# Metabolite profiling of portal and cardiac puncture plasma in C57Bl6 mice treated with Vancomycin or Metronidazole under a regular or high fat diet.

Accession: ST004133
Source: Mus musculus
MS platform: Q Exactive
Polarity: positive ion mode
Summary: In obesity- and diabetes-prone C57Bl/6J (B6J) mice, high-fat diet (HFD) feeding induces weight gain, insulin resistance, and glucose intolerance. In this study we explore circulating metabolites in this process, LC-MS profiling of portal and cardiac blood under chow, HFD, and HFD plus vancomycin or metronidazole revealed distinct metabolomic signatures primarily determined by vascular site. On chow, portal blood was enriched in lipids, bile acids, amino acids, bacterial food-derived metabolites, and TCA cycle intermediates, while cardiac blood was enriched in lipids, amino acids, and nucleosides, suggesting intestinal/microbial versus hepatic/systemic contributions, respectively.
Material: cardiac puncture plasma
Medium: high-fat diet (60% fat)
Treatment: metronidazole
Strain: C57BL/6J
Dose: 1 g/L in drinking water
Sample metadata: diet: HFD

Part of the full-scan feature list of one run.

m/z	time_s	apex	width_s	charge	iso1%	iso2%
220.059	114	3.9e5	1	-	-	-
376.209	114	3.9e5	2	-	-	-
71.085	114	3.3e5	2	-	-	-
536.340	114	2.9e5	3	-	-	-
249.147	114	2.6e5	2	-	-	-
343.126	114	2.4e5	3	-	-	-
399.198	114	2.3e5	3	-	-	-
311.219	114	2.3e5	5	-	-	-
505.297	114	2.1e5	1	-	-	-
217.142	114	2.1e5	4	-	-	-
214.215	114	2.1e5	3	-	-	-
219.100	114	2.0e5	2	-	-	-
158.153	114	2.6e6	2	1	15	-
225.111	114	1.6e6	4	1	19	-
361.173	114	1.2e6	3	1	25	-
137.095	114	7.8e5	10	-	-	-
100.075	114	7.7e5	3	-	-	-
267.118	114	7.3e5	2	-	-	-
149.059	114	6.7e5	3	-	-	-
261.204	114	5.9e5	3	-	-	-
224.090	114	5.7e5	3	-	-	-
440.308	114	5.5e5	3	1	42	-
258.205	114	5.4e5	4	-	-	-
228.122	114	5.1e5	6	-	-	-
260.148	114	4.9e5	8	-	-	-
121.064	114	4.9e5	3	-	-	-
226.106	114	4.0e5	2	-	-	-
173.153	114	3.2e5	2	-	-	-
657.249	114	3.2e5	4	-	-	-
427.229	114	3.1e5	3	-	-	-
359.157	114	2.8e5	2	-	-	-
180.068	114	2.7e5	1	-	-	-
336.308	114	1.8e6	2	1	26	-
415.266	114	3.1e5	3	-	-	-
70.010	114	2.1e5	2	-	-	-
318.225	114	2.4e6	2	1	21	-
209.077	114	1.8e6	2	-	-	-
319.282	114	1.1e6	2	1	17	-
313.160	114	9.7e5	3	-	-	-
127.111	114	6.9e5	2	-	-	-
401.250	114	4.7e5	2	-	-	-
358.145	114	4.0e5	3	-	-	-
118.085	114	3.5e5	2	-	-	-
403.147	114	3.1e5	1	-	-	-
229.105	114	2.7e5	3	-	-	-
101.023	114	2.1e5	2	-	-	-
232.153	115	1.6e6	2	-	-	-
81.069	115	9.2e5	2	-	-	-
118.064	115	8.2e5	10	-	-	-
393.162	115	5.1e5	2	-	-	-
211.095	115	4.6e5	4	-	-	-
473.271	115	4.5e5	3	-	-	-
431.224	115	4.4e5	4	-	-	-
413.214	115	4.1e5	3	-	-	-
371.121	115	4.0e5	1	-	-	-
210.111	115	3.8e5	3	-	-	-
297.203	115	3.1e5	3	-	-	-
95.085	115	2.1e6	2	-	-	-
105.069	115	1.2e6	2	-	-	-
414.171	115	1.2e6	2	1	20	-
237.147	115	1.0e6	2	-	-	-
183.101	115	1.0e6	9	-	-	-
133.064	115	5.9e5	2	-	-	-
233.173	115	4.9e5	2	-	-	-
258.168	115	4.5e5	2	-	-	-
359.203	115	4.3e5	4	-	-	-
346.165	115	4.2e5	2	-	-	-
97.064	115	4.0e5	3	-	-	-
387.235	115	4.0e5	2	-	-	-
345.188	115	3.6e5	2	-	-	-
172.132	115	2.6e5	5	-	-	-
178.085	115	2.6e5	2	-	-	-
448.230	115	2.4e5	3	-	-	-
400.303	115	2.2e5	2	-	-	-
255.111	115	3.4e6	2	-	-	-
137.059	115	1.6e6	6	-	-	-
283.188	115	1.2e6	2	1	23	-
432.182	115	1.1e6	2	1	39	-
248.147	115	1.1e6	5	-	-	-
177.090	115	9.1e5	5	-	-	-
408.365	115	8.5e5	2	1	29	-
125.059	115	8.3e5	3	-	-	-
247.189	115	6.5e5	2	-	-	-
422.381	115	5.9e5	2	-	-	-
336.323	115	5.6e5	2	-	-	-
79.054	115	4.1e5	2	-	-	-
436.396	115	3.6e5	1	-	-	-
732.523	115	2.6e5	2	-	-	-
415.076	115	2.4e5	3	-	-	-
183.137	115	2.3e5	3	-	-	-
494.225	115	2.0e5	2	-	-	-
277.162	115	3.0e6	2	1	17	-
173.080	115	2.9e6	5	1	12	-
76.272	115	2.4e6	2	-	-	-
76.271	115	1.6e6	3	-	-	-
269.173	115	1.4e6	6	-	-	-
294.189	115	1.3e6	2	-	-	-
195.101	115	1.3e6	5	1	17	-
257.137	115	8.9e5	4	-	-	-
394.350	115	8.7e5	2	1	35	-
